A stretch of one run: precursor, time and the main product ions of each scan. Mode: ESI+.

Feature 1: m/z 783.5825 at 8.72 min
115.0739; 7 | 115.1111; 13 |
117.0916; 12 | 173.1539; 23 |
175.1313; 8 | 231.1957; 7 |
233.1742; 9 | 240.2068; 6 |
241.2032; 6 | 255.2355; 6 |
269.7196; 6 | 357.2698; 6 |
365.1323; 8 | 366.1386; 7 |
369.2682; 7 | 413.9822; 6 |
543.2847; 7 | 581.3967; 8 |
582.9010; 6 | 772.0862; 8 |
773.5632; 6 | 780.5928; 86 |
781.0969; 100 | 781.4459; 6 |
781.5168; 12 | 781.5954; 73 |
781.7361; 8 | 783.5708; 72

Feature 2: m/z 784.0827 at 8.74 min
99.0827; 8 | 115.1091; 10 |
117.0903; 12 | 173.1526; 20 |
174.1603; 8 | 204.1622; 7 |
227.1998; 8 | 231.1999; 10 |
233.1781; 13 | 278.9143; 6 |
347.2919; 7 | 365.1367; 11 |
366.1478; 10 | 371.2423; 6 |
429.2931; 10 | 485.3559; 7 |
646.1036; 7 | 717.5006; 7 |
772.5594; 10 | 773.5821; 9 |
774.0813; 10 | 774.2030; 7 |
774.5721; 7 | 779.1897; 6 |
780.5923; 75 | 781.0942; 100 |
781.5906; 90 | 782.0919; 27

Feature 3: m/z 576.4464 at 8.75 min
115.1124; 26 | 173.1546; 52 |
174.1557; 11 | 175.1321; 11 |
214.1561; 16 | 214.9627; 8 |
227.1908; 11 | 231.1954; 48 |
233.1743; 11 | 253.1803; 8 |
270.2199; 23 | 272.2028; 12 |
289.2339; 9 | 308.2486; 9 |
347.2749; 10 | 359.2604; 8 |
365.1269; 14 | 365.2943; 9 |
400.7965; 8 | 445.3170; 15 |
568.9340; 100 | 569.4329; 89 |
569.9423; 35 | 570.4434; 17 |
571.4149; 27 | 571.9120; 21 |
576.4389; 26

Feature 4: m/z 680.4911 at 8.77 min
115.0752; 7 | 129.0910; 7 |
153.0685; 7 | 204.1509; 9 |
251.0395; 8 | 277.9390; 7 |
284.2152; 7 | 287.1825; 7 |
327.0758; 48 | 328.0805; 14 |
330.7398; 9 | 337.0990; 9 |
365.1373; 31 | 366.1454; 10 |
383.1404; 58 | 384.1434; 21 |
420.7815; 7 | 439.2022; 20 |
440.2051; 22 | 495.2652; 15 |
497.2717; 11 | 510.9126; 8 |
551.3310; 9 | 607.3975; 19 |
663.4502; 100 | 663.9837; 7 |
664.4578; 59 | 665.4567; 10

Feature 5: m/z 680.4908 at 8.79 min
101.0596; 7 | 151.1094; 8 |
175.1327; 12 | 217.0753; 8 |
227.2028; 9 | 251.0431; 10 |
255.2279; 7 | 272.1964; 7 |
306.2065; 8 | 314.2111; 7 |
327.0772; 36 | 328.0824; 9 |
337.1058; 25 | 355.0710; 7 |
364.1623; 7 | 365.1375; 29 |
366.1357; 25 | 383.1426; 47 |
384.1460; 43 | 439.2068; 77 |
440.2113; 19 | 495.2637; 33 |
607.3894; 10 | 608.4001; 7 |
657.1824; 8 | 663.4543; 100 |
664.4548; 74 | 665.4607; 12

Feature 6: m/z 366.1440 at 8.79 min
107.0498; 13 | 151.0948; 18 |
199.9683; 11 | 209.0775; 11 |
223.8826; 11 | 243.0933; 14 |
320.8536; 14 | 366.1402; 100

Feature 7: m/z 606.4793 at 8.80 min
115.1136; 25 | 117.0923; 27 |
183.1407; 18 | 214.1793; 16 |
231.1964; 45 | 233.1831; 15 |
245.1093; 23 | 269.7198; 16 |
272.2017; 18 | 302.2189; 17 |
327.1916; 16 | 328.2714; 16 |
328.7758; 16 | 367.2556; 18 |
371.2387; 27 | 501.3499; 17 |
501.8976; 17 | 546.0267; 20 |
585.0937; 17 | 597.8963; 17 |
597.9540; 100 | 598.4564; 68 |
598.9620; 23 | 600.4394; 21 |
600.9276; 36 | 602.9540; 18 |
602.9980; 17 | 603.2853; 19

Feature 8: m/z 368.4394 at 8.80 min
179.1059; 30 | 216.9231; 27 |
338.8958; 25 | 366.1352; 100 |
366.8081; 20

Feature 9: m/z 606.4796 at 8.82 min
115.1120; 8 | 117.0919; 14 |
173.1541; 16 | 175.1401; 9 |
231.1994; 8 | 233.1724; 9 |
269.7230; 19 | 270.2249; 8 |
283.2729; 7 | 289.2377; 13 |
298.7390; 10 | 299.2389; 10 |
327.7602; 7 | 348.2891; 7 |
356.7823; 9 | 357.2802; 7 |
394.8087; 11 | 463.3603; 7 |
524.4430; 18 | 585.4061; 7 |
597.9538; 100 | 598.0726; 7 |
598.4530; 46 | 598.9624; 13 |
599.7944; 7 | 599.9551; 7 |
600.4316; 10 | 600.9373; 17

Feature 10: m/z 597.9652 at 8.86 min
101.0962; 16 | 115.1130; 52 |
117.0903; 26 | 141.1126; 14 |
159.1380; 22 | 173.1537; 93 |
175.1371; 24 | 214.1544; 14 |
231.1952; 100 | 232.1972; 14 |
233.1727; 42 | 234.1779; 17 |
241.2035; 21 | 243.1772; 37 |
250.2074; 18 | 251.1876; 22 |
269.7196; 71 | 272.1961; 17 |
289.2357; 29 | 290.2268; 16 |
298.7396; 47 | 299.2427; 37 |
327.7573; 26 | 328.2611; 14 |
356.7818; 14 | 371.2439; 16 |
385.8001; 16 | 487.3186; 16

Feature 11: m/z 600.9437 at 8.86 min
115.1113; 59 | 117.0911; 25 |
141.1147; 23 | 173.1540; 83 |
175.1339; 28 | 214.1569; 36 |
231.1962; 35 | 232.1978; 21 |
233.1788; 28 | 241.1962; 19 |
243.1754; 37 | 269.7242; 24 |
270.2214; 16 | 272.1930; 40 |
272.7090; 18 | 289.2342; 18 |
291.2123; 17 | 298.7431; 18 |
299.2384; 18 | 310.2278; 18 |
327.7585; 25 | 328.2619; 17 |
330.2347; 19 | 597.9525; 71 |
598.4573; 100 | 598.9534; 30 |
599.4428; 29 | 600.9368; 51

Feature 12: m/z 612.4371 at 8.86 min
115.1125; 6 | 117.0900; 3 |
173.1543; 8 | 186.1393; 4 |
214.1558; 3 | 231.1947; 5 |
233.1752; 6 | 243.1763; 5 |
272.1972; 7 | 272.6970; 4 |
289.2352; 3 | 301.2255; 3 |
301.7183; 3 | 311.2153; 4 |
371.2392; 4 | 423.3659; 4 |
529.4133; 4 | 530.4146; 4 |
543.3897; 4 | 600.4291; 11 |
600.9292; 16 | 601.4337; 12 |
601.9398; 6 | 603.4017; 3 |
608.9452; 82 | 609.4476; 100 |
609.9474; 65 | 610.4475; 30

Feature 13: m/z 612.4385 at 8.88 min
115.1113; 9 | 117.0908; 5 |
173.1541; 11 | 185.1341; 3 |
214.1544; 8 | 231.1962; 7 |
243.1772; 4 | 272.1986; 5 |
272.7014; 2 | 301.7169; 2 |
359.2626; 2 | 371.2437; 2 |
429.2806; 2 | 600.4286; 7 |
600.9332; 10 | 601.4338; 5 |
601.9344; 2 | 608.9456; 90 |
609.4470; 100 | 609.9489; 36 |
610.4517; 25

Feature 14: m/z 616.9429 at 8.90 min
231.1876; 35 | 248.9368; 49 |
301.0860; 35 | 335.8427; 35 |
338.2208; 36 | 345.8888; 40 |
347.7066; 47 | 349.1280; 44 |
447.8922; 53 | 447.9342; 40 |
543.3628; 45 | 597.9534; 35 |
598.4559; 35 | 608.4260; 53 |
608.9153; 42 | 609.4243; 47 |
609.9181; 44 | 611.9766; 100 |
612.4699; 45 | 613.2629; 36 |
613.4365; 58 | 613.4769; 51 |
613.5435; 33 | 613.9728; 45 |
614.4518; 53 | 614.4891; 42 |
615.4270; 35

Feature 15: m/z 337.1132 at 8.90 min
133.0672; 100 | 167.9195; 83 |
253.0978; 96 | 279.2395; 100 |
335.2272; 96 | 335.2672; 83 |
335.3073; 91

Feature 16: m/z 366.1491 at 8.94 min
107.9651; 74 | 141.1185; 81 |
162.9995; 61 | 243.1019; 100 |
243.1772; 68 | 244.1082; 87

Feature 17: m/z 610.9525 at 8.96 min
115.1123; 3 | 117.0921; 2 |
173.1537; 8 | 214.1514; 4 |
233.1742; 3 | 272.2005; 2 |
330.2297; 2 | 429.2760; 3 |
561.3873; 2 | 598.9539; 3 |
599.4818; 3 | 600.4393; 7 |
600.8243; 3 | 600.9305; 4 |
601.4354; 3 | 606.9650; 2 |
607.4690; 9 | 607.9281; 3 |
607.9622; 6 | 608.4499; 4 |
608.9448; 100 | 609.4441; 58 |
610.9526; 4

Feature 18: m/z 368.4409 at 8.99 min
129.9870; 12 | 216.9172; 12 |
217.9051; 12 | 365.1365; 26 |
366.1386; 100 | 366.3648; 12

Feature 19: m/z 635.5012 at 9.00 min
115.1127; 37 | 117.0881; 30 |
159.1371; 21 | 173.1563; 26 |
184.8886; 13 | 231.1986; 21 |
241.1938; 13 | 243.1832; 13 |
269.7160; 27 | 272.2015; 12 |
292.2108; 12 | 298.7469; 13 |
299.2330; 12 | 309.2232; 21 |
325.1961; 19 | 365.1288; 20 |
429.2697; 13 | 463.3570; 16 |
485.0010; 13 | 549.9592; 12 |
568.9092; 12 | 598.4222; 12 |
626.9803; 100 | 627.4778; 32 |
627.9731; 25 | 628.4876; 26 |
629.9662; 17 | 631.4412; 13

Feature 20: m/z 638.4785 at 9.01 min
101.0975; 9 | 107.9650; 8 |
115.1122; 19 | 117.0931; 18 |
173.1547; 12 | 174.1663; 10 |
175.1341; 8 | 214.1472; 9 |
231.1928; 9 | 233.1754; 13 |
236.1474; 9 | 243.1810; 12 |
251.1785; 8 | 270.7144; 9 |
278.9507; 12 | 283.2640; 13 |
599.4440; 9 | 626.9704; 52 |
627.4771; 25 | 629.4487; 16 |
630.4580; 10 | 635.2388; 10 |
635.4893; 100 | 635.9895; 94 |
636.4919; 66 | 636.6245; 12 |
638.4692; 79

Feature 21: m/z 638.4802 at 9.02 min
101.0944; 3 | 115.1112; 11 |
117.0902; 4 | 173.1533; 16 |
175.1344; 4 | 231.1949; 4 |
233.1737; 4 | 269.7156; 5 |
272.1971; 3 | 289.2431; 2 |
347.2772; 2 | 356.7917; 4 |
370.2565; 3 | 626.9781; 12 |
627.4780; 14 | 627.9813; 8 |
628.4846; 3 | 628.9876; 3 |
629.4512; 6 | 629.9536; 3 |
635.4896; 100 | 635.9922; 72 |
636.4932; 28 | 638.4708; 89

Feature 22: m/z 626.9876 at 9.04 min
115.1141; 35 | 117.0919; 38 |
173.1546; 100 | 175.1324; 35 |
231.1954; 35 | 233.1731; 32 |
241.2000; 22 | 243.1718; 30 |
251.1845; 16 | 255.1582; 14 |
269.7177; 53 | 272.6973; 21 |
289.2350; 33 | 290.7345; 16 |
298.7401; 56 | 299.2423; 33 |
299.7372; 13 | 301.2215; 26 |
308.2523; 15 | 328.2715; 14 |
330.2390; 24 | 365.7828; 14 |
371.2404; 19 | 372.2600; 14 |
405.3251; 14 | 503.3573; 14 |
623.1410; 15 | 625.4753; 23

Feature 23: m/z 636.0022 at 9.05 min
115.0766; 13 | 115.1128; 40 |
117.0904; 42 | 173.1534; 66 |
174.1619; 9 | 175.1338; 16 |
231.1940; 39 | 233.1736; 21 |
234.1767; 10 | 243.1743; 9 |
269.7162; 20 | 272.1945; 9 |
289.2345; 14 | 327.7614; 19 |
357.2769; 8 | 369.2656; 12 |
429.2839; 12 | 626.9751; 100 |
627.4756; 61 | 627.9788; 29 |
628.4861; 10 | 628.9843; 9 |
629.4540; 40 | 629.9594; 13 |
630.9863; 10

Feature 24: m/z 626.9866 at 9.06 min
115.1117; 43 | 117.0931; 32 |
173.1540; 100 | 174.1600; 28 |
175.1331; 23 | 231.1948; 22 |
232.1975; 17 | 233.1725; 30 |
269.7213; 56 | 270.2184; 22 |
289.2361; 30 | 291.2183; 22 |
298.7404; 53 | 299.2497; 17 |
299.7353; 21 | 301.2181; 37 |
327.7623; 42 | 328.2617; 19 |
359.2645; 17 | 364.3010; 17 |
365.2974; 15 | 405.3254; 18 |
422.3421; 15 | 510.8943; 14 |
619.4572; 15 | 623.4184; 14 |
624.8176; 18 | 625.1303; 20

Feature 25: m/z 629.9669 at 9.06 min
115.1112; 38 | 117.0898; 33 |
173.1536; 74 | 174.1538; 25 |
175.1325; 11 | 185.1314; 20 |
193.1424; 16 | 204.1650; 10 |
214.1550; 14 | 231.1974; 31 |
233.1761; 21 | 241.2023; 22 |
243.1754; 29 | 250.1984; 13 |
254.9453; 11 | 269.7191; 52 |
270.2171; 34 | 289.2372; 23 |
298.7400; 18 | 311.2191; 12 |
327.7608; 24 | 330.2342; 16 |
356.7849; 15 | 405.3279; 11 |
429.2801; 12 | 626.9745; 100 |
627.4774; 92 | 627.9729; 53

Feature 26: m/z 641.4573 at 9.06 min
115.1148; 5 | 117.0919; 2 |
173.1546; 6 | 174.1539; 2 |
214.1556; 3 | 272.1934; 3 |
292.2243; 3 | 429.2910; 2 |
504.3545; 3 | 629.4575; 8 |
629.9532; 5 | 630.4559; 3 |
630.9585; 3 | 637.9062; 2 |
637.9673; 79 | 638.4700; 100 |
638.9709; 47 | 639.3275; 2 |
639.4745; 17 | 641.4485; 24

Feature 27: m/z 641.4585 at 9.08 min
115.1123; 4 | 117.0906; 3 |
173.1543; 9 | 214.1558; 3 |
231.2008; 3 | 233.1755; 4 |
243.1729; 4 | 272.1943; 4 |
301.2145; 3 | 330.7409; 3 |
359.2570; 2 | 371.2422; 4 |
429.2843; 4 | 543.3871; 2 |
629.4524; 4 | 629.9528; 10 |
630.4562; 6 | 637.9678; 100 |
638.4692; 80 | 638.9713; 52 |
639.4714; 17

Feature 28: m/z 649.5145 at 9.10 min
123.9391; 31 | 159.1342; 26 |
171.1348; 32 | 175.1308; 32 |
233.1913; 28 | 261.2087; 29 |
265.9664; 26 | 280.1844; 29 |
309.2042; 28 | 311.3038; 26 |
313.7345; 27 | 337.1051; 100 |
338.1049; 37 | 365.1255; 35 |
482.9679; 31 | 542.3680; 26 |
557.9756; 28 | 627.4745; 72 |
633.8373; 27 | 637.9634; 35 |
638.4557; 33 | 641.4834; 33 |
641.9921; 26 | 645.9542; 69 |
646.4476; 100 | 646.9529; 72 |
647.4523; 69 | 647.9381; 27

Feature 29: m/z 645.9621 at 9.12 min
115.1122; 16 | 117.0931; 17 |
129.9871; 13 | 173.1530; 29 |
229.1430; 11 | 233.1762; 16 |
239.0928; 11 | 249.2259; 11 |
281.2513; 12 | 309.1956; 14 |
351.8493; 13 | 381.2747; 15 |
405.2270; 12 | 405.3311; 15 |
474.8448; 11 | 502.3524; 11 |
539.4455; 11 | 637.4286; 23 |
637.7725; 14 | 637.9382; 22 |
638.7921; 13 | 640.9731; 14 |
641.9481; 35 | 642.4470; 16 |
642.5139; 15 | 642.9550; 16 |
643.7842; 11 | 645.9561; 100

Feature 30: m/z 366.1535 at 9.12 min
163.0757; 95 | 183.0601; 100 |
364.4229; 95

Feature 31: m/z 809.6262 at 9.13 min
115.1105; 25 | 116.0841; 25 |
117.0903; 61 | 131.0660; 31 |
173.1514; 100 | 233.1752; 35 |
285.2654; 25 | 289.2337; 25 |
322.9226; 25 | 350.2586; 23 |
365.1344; 36 | 384.9208; 25 |
403.2362; 24 | 483.3696; 29 |
540.9194; 25 | 638.4703; 31 |
640.9562; 31 | 711.9890; 27 |
725.8541; 25 | 801.1216; 24 |
805.2660; 27 | 806.5721; 29 |
806.6307; 24 | 807.2305; 31 |
807.5002; 28 | 807.5577; 47

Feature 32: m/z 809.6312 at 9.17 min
115.0710; 40 | 115.1118; 99 |
116.1162; 40 | 116.8715; 30 |
159.1377; 39 | 173.1527; 100 |
176.1357; 46 | 185.1426; 34 |
214.1590; 34 | 221.1365; 34 |
227.2033; 40 | 231.1939; 48 |
327.7566; 30 | 347.2809; 34 |
365.1301; 54 | 601.4271; 43 |
638.6512; 30 | 659.9684; 31 |
719.3607; 34 | 726.4487; 30 |
764.2009; 40 | 801.8958; 31 |
806.2705; 37 | 806.5610; 55 |
806.6206; 52

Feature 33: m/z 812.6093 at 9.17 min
101.0956; 7 | 115.1120; 21 |
117.0914; 8 | 157.1266; 7 |
173.1552; 25 | 231.1970; 11 |
232.1918; 8 | 233.1720; 24 |
291.2195; 8 | 311.2159; 6 |
312.9087; 6 | 313.2007; 7 |
335.7484; 7 | 387.2686; 6 |
407.3003; 7 | 415.2535; 6 |
456.3134; 6 | 602.6272; 7 |
624.7202; 6 | 782.3620; 7 |
789.0550; 8 | 797.5778; 6 |
809.3049; 7 | 809.3954; 6 |
809.6107; 51 | 809.9951; 7 |
810.1182; 100 | 810.6185; 33

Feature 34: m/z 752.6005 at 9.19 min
115.0773; 8 | 117.0887; 9 |
125.0970; 7 | 158.1224; 8 |
175.1344; 8 | 185.1371; 10 |
186.1230; 8 | 189.1623; 8 |
199.1707; 8 | 215.1592; 6 |
227.2007; 100 | 229.2056; 9 |
235.2837; 7 | 300.8723; 7 |
305.7266; 8 | 349.2471; 8 |
365.1361; 13 | 367.2670; 7 |
397.2896; 8 | 444.8305; 7 |
447.2938; 8 | 462.2697; 10 |
463.3818; 8 | 551.8071; 8 |
585.6082; 9 | 595.9202; 11 |
640.4407; 8 | 643.5135; 8

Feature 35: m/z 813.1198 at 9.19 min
107.9650; 10 | 115.1116; 14 |
117.0940; 12 | 118.0908; 8 |
129.9870; 9 | 173.1555; 25 |
175.1330; 17 | 233.1750; 14 |
234.1808; 9 | 277.2102; 8 |
283.9772; 8 | 311.3315; 10 |
337.1047; 8 | 365.1343; 15 |
535.9644; 10 | 680.0479; 8 |
721.1744; 8 | 804.5605; 9 |
809.0938; 12 | 809.6137; 100 |
810.1215; 100 | 810.4581; 11 |
810.6105; 68 | 811.1210; 30 |
811.2386; 11 | 811.5287; 8

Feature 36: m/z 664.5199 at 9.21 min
115.1105; 23 | 116.1168; 21 |
117.0894; 29 | 145.1620; 24 |
173.1526; 100 | 175.1348; 30 |
177.1185; 21 | 232.1985; 21 |
233.1747; 24 | 244.1639; 23 |
291.2197; 21 | 298.7344; 24 |
352.2594; 21 | 356.7814; 22 |
447.3103; 25 | 582.3748; 22 |
642.4095; 22 | 656.0022; 44 |
656.4999; 54 | 656.9923; 44 |
657.5545; 21 | 658.4603; 25 |
659.1363; 23 | 661.4757; 29 |
662.8287; 31

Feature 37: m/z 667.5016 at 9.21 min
135.1209; 7 | 159.1415; 7 |
173.1561; 11 | 175.1344; 9 |
231.1969; 11 | 272.1903; 8 |
293.2143; 8 | 301.2208; 8 |
333.2175; 8 | 336.7726; 7 |
352.8567; 9 | 357.2923; 8 |
429.3087; 9 | 444.3484; 8 |
446.3413; 8 | 447.2844; 10 |
506.3482; 8 | 641.0447; 9 |
655.9963; 14 | 656.4959; 26 |
657.0008; 11 | 657.5100; 8 |
658.4765; 18 | 664.1216; 10 |
664.5122; 100 | 665.0115; 72 |
665.5127; 23 | 667.4924; 78

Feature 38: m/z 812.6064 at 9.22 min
108.0849; 8 | 115.1106; 26 |
116.1269; 8 | 117.0911; 13 |
145.1260; 8 | 173.1546; 35 |
185.1371; 6 | 217.1925; 7 |
231.1986; 10 | 233.1732; 6 |
243.1801; 8 | 327.7636; 7 |
331.2353; 7 | 365.1303; 10 |
371.2378; 11 | 385.7948; 7 |
707.1799; 8 | 720.8168; 7 |
801.3043; 7 | 809.0721; 12 |
809.4877; 6 | 809.6125; 100 |
810.1204; 82 | 810.2758; 7 |
810.4446; 7 | 810.6197; 58 |
810.7444; 9 | 810.9160; 7

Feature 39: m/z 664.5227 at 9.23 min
115.0777; 19 | 115.1118; 21 |
117.0912; 62 | 118.0955; 28 |
173.1532; 97 | 175.9537; 20 |
192.9436; 18 | 231.1959; 33 |
233.1735; 17 | 255.1518; 20 |
269.7169; 27 | 327.7583; 26 |
328.2534; 33 | 336.7764; 16 |
349.2621; 16 | 415.2899; 16 |
424.3311; 16 | 621.4221; 17 |
655.9985; 100 | 656.5002; 53 |
657.0007; 45 | 658.9786; 34 |
659.4841; 27 | 661.4448; 18 |
662.5018; 29

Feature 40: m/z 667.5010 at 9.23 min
115.0774; 4 | 115.1113; 6 |
117.0907; 11 | 159.1391; 4 |
173.1535; 19 | 175.1322; 5 |
176.1436; 4 | 231.1967; 5 |
233.1754; 4 | 272.1968; 3 |
298.7365; 3 | 380.2426; 4 |
428.3026; 6 | 603.4180; 4 |
655.9985; 10 | 656.4985; 13 |
656.9987; 10 | 657.5035; 5 |
658.4764; 13 | 659.0392; 4 |
659.4824; 5 | 664.1510; 4 |
664.5083; 100 | 664.8694; 3 |
665.0146; 87 | 665.1460; 6 |
665.5121; 48 | 667.4915; 69

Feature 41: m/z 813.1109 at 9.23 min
96.0781; 7 | 115.1126; 12 |
116.1205; 6 | 117.0608; 6 |
117.0927; 9 | 151.0851; 6 |
159.1411; 7 | 175.1324; 9 |
177.1556; 5 | 205.0667; 6 |
205.1094; 6 | 214.1561; 6 |
243.1741; 6 | 347.2750; 6 |
375.8436; 5 | 380.7585; 7 |
407.3106; 8 | 563.3796; 6 |
801.6065; 8 | 802.1143; 9 |
808.7465; 6 | 808.9793; 6 |
809.6135; 58 | 809.7461; 9 |
810.1165; 100 | 810.6189; 58 |
811.1180; 28 | 811.6016; 22

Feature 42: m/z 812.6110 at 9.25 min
115.1131; 10 | 117.0910; 8 |
173.1541; 23 | 175.1336; 6 |
231.1976; 12 | 233.1799; 5 |
234.1812; 4 | 247.1212; 4 |
249.2008; 6 | 249.2259; 4 |
291.2179; 4 | 308.2593; 4 |
353.2343; 4 | 365.1393; 8 |
417.8586; 4 | 431.2909; 4 |
444.3278; 4 | 801.5937; 6 |
808.4944; 5 | 808.7227; 5 |
809.0851; 10 | 809.6140; 70 |
809.8943; 4 | 810.0137; 4 |
810.1182; 100 | 810.3154; 5 |
810.3875; 4 | 810.6156; 53

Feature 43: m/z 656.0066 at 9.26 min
115.1118; 15 | 117.0915; 14 |
118.0956; 7 | 173.1545; 35 |
175.1353; 13 | 231.1958; 33 |
232.1985; 12 | 233.1739; 23 |
243.1777; 11 | 251.1837; 7 |
269.7143; 14 | 272.1949; 10 |
289.2364; 14 | 290.2445; 8 |
298.7386; 10 | 299.2412; 13 |
301.2230; 12 | 301.7125; 10 |
327.7686; 11 | 330.7518; 7 |
337.2583; 7 | 347.2788; 8 |
371.2404; 8 | 385.8031; 7 |
415.3327; 7 | 598.9626; 9 |
654.4487; 8 | 655.9993; 100

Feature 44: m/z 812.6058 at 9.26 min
115.1122; 14 | 116.1135; 6 |
159.1441; 6 | 173.1538; 25 |
174.1595; 7 | 175.1329; 7 |
214.1561; 8 | 231.1958; 6 |
233.1750; 6 | 247.1962; 5 |
273.1046; 5 | 298.7348; 5 |
365.1287; 7 | 447.2914; 6 |
465.3400; 6 | 626.3612; 5 |
670.4804; 5 | 796.5489; 6 |
801.6096; 6 | 804.0780; 8 |
808.9544; 6 | 809.5323; 7 |
809.6153; 99 | 809.9111; 5 |
810.1193; 83 | 810.2404; 6 |
810.6209; 62 | 812.5938; 100

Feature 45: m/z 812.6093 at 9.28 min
115.0768; 4 | 115.1121; 11 |
117.0913; 12 | 157.1244; 4 |
173.1541; 25 | 174.1569; 6 |
227.2027; 4 | 231.1976; 11 |
232.2015; 7 | 233.1772; 5 |
270.2219; 5 | 289.2359; 6 |
292.2244; 6 | 389.2428; 4 |
408.1294; 4 | 429.2866; 5 |
505.3301; 6 | 561.3802; 5 |
737.2427; 4 | 801.6031; 6 |
805.2720; 4 | 809.4424; 4 |
809.6143; 100 | 809.8826; 6 |
809.9606; 5 | 810.1154; 100 |
810.6194; 52

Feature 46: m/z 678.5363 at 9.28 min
115.0730; 13 | 115.1107; 21 |
116.0754; 11 | 117.0921; 19 |
137.1134; 16 | 231.0971; 11 |
242.9012; 13 | 269.7074; 11 |
285.8464; 12 | 337.1024; 36 |
338.1109; 18 | 341.2561; 13 |
365.1372; 100 | 366.1390; 30 |
367.1469; 18 | 515.8947; 12 |
666.4730; 11 | 671.0123; 13 |
674.8511; 12 | 674.9792; 57 |
675.4774; 38 | 675.9731; 38 |
676.3718; 13 | 676.4747; 31

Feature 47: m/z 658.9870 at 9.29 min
115.1118; 36 | 117.0912; 23 |
173.1546; 86 | 174.1546; 10 |
175.1324; 13 | 214.1620; 12 |
231.1987; 45 | 233.1752; 18 |
269.7202; 12 | 270.2126; 12 |
272.1974; 12 | 289.2366; 17 |
298.7382; 36 | 301.2179; 12 |
327.7588; 19 | 328.2605; 15 |
347.2779; 13 | 349.2604; 11 |
356.7787; 11 | 365.7863; 13 |
385.8056; 16 | 429.2904; 12 |
463.3602; 11 | 473.3682; 12 |
485.3463; 12 | 655.9951; 100 |
656.4963; 80 | 656.9982; 32

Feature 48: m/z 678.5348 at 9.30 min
107.9721; 10 | 175.1369; 15 |
187.1224; 9 | 193.1396; 11 |
251.1595; 9 | 283.2773; 9 |
337.1047; 34 | 338.1037; 20 |
365.1357; 54 | 366.1362; 17 |
381.9461; 10 | 407.8240; 11 |
468.0195; 9 | 629.7685; 13 |
663.4489; 10 | 670.0128; 14 |
670.4642; 10 | 671.1696; 12 |
674.9742; 37 | 675.1053; 10 |
675.4805; 36 | 675.5858; 11 |
675.9723; 26 | 676.1699; 15 |
676.4761; 27 | 676.8318; 11 |
676.9824; 18 | 678.5274; 100

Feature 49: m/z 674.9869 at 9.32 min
115.0815; 18 | 115.1119; 21 |
141.1136; 24 | 161.8819; 20 |
173.1483; 23 | 224.1592; 17 |
233.1740; 25 | 255.1611; 17 |
269.8776; 17 | 337.1056; 50 |
338.2188; 17 | 355.8505; 17 |
365.1356; 100 | 367.2707; 27 |
389.7802; 17 | 416.3598; 20 |
595.0515; 18 | 666.1572; 17 |
666.9615; 39 | 667.9533; 28 |
669.2036; 20 | 669.9547; 33 |
670.9739; 62 | 671.0564; 17 |
671.4709; 40 | 671.5277; 40 |
671.9891; 17 | 672.5042; 18

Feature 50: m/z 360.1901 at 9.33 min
105.0349; 24 | 106.0360; 8 |
107.9674; 15 | 115.0514; 6 |
125.0947; 7 | 163.0751; 100 |
164.0809; 12 | 165.0848; 9 |
192.9438; 6 | 208.9194; 7 |
221.1216; 7 | 307.1813; 6 |
309.9053; 6

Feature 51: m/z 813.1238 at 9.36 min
115.0752; 6 | 115.1106; 19 |
117.0899; 15 | 173.1547; 17 |
174.1308; 5 | 175.1341; 12 |
214.1531; 8 | 231.1970; 13 |
243.1740; 9 | 289.2390; 5 |
313.1991; 5 | 365.2847; 9 |
367.2785; 5 | 371.2452; 5 |
553.3729; 6 | 632.6060; 6 |
801.0988; 6 | 801.6816; 5 |
807.7839; 5 | 808.1512; 5 |
809.6138; 55 | 810.1155; 100 |
810.4613; 6 | 810.6204; 71 |
811.1202; 28 | 811.2177; 5

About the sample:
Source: Homo sapiens
MS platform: maXis
Preparation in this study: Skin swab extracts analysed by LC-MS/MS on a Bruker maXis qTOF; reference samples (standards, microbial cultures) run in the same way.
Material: skin swab
Data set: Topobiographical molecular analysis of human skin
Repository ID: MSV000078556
